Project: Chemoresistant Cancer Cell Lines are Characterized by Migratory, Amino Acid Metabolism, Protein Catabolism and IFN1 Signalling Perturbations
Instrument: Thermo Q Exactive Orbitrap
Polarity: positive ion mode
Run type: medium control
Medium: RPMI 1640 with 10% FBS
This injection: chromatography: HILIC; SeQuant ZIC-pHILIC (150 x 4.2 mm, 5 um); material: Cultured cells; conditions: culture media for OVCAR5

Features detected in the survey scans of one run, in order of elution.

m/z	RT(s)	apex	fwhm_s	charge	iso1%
248.1646	1649	5.8e5	8	-	-
453.2578	1650	1.8e6	25	-	-
905.6784	1650	1.0e6	17	-	-
401.2474	1650	1.2e6	24	-	-
115.4337	1650	5.7e5	9	-	-
462.3507	1651	2.7e6	31	-	-
113.3346	1651	2.3e6	35	-	-
499.4049	1651	2.0e6	28	-	-
566.4267	1651	1.2e6	7	-	-
361.2437	1651	9.7e5	23	-	-
138.0913	1651	7.2e5	15	-	-
92.0584	1651	6.1e5	28	-	-
113.5855	1651	5.2e5	6	-	-
473.3780	1652	1.6e6	20	-	-
163.1329	1652	7.1e5	26	-	-
372.2409	1653	9.5e5	14	-	-
100.1090	1653	8.4e5	35	-	-
273.2366	1653	8.2e5	18	-	-
470.4392	1654	1.4e6	31	-	-
416.2672	1654	9.2e5	25	-	-
464.3350	1654	9.2e5	7	-	-
227.1311	1654	7.7e5	9	-	-
340.3268	1654	7.5e5	16	-	-
725.5712	1655	1.8e6	23	-	-
462.8516	1655	1.5e6	22	-	-
352.2377	1655	1.1e6	17	-	-
703.4984	1655	9.3e5	24	-	-
370.7164	1655	7.7e5	15	-	-
169.8764	1656	8.7e5	35	-	-
97.6839	1656	7.1e5	40	-	-
227.6770	1657	2.1e6	11	-	-
113.0710	1657	1.2e6	11	-	-
212.0846	1657	8.9e5	29	-	-
453.5920	1657	8.7e5	16	-	-
460.2934	1657	7.4e5	25	-	-
371.2649	1657	7.2e5	7	-	-
453.2400	1658	1.2e6	13	-	-
180.1021	1658	6.4e5	15	-	-
299.2578	1659	7.9e5	10	-	-
227.2647	1659	7.0e5	14	-	-
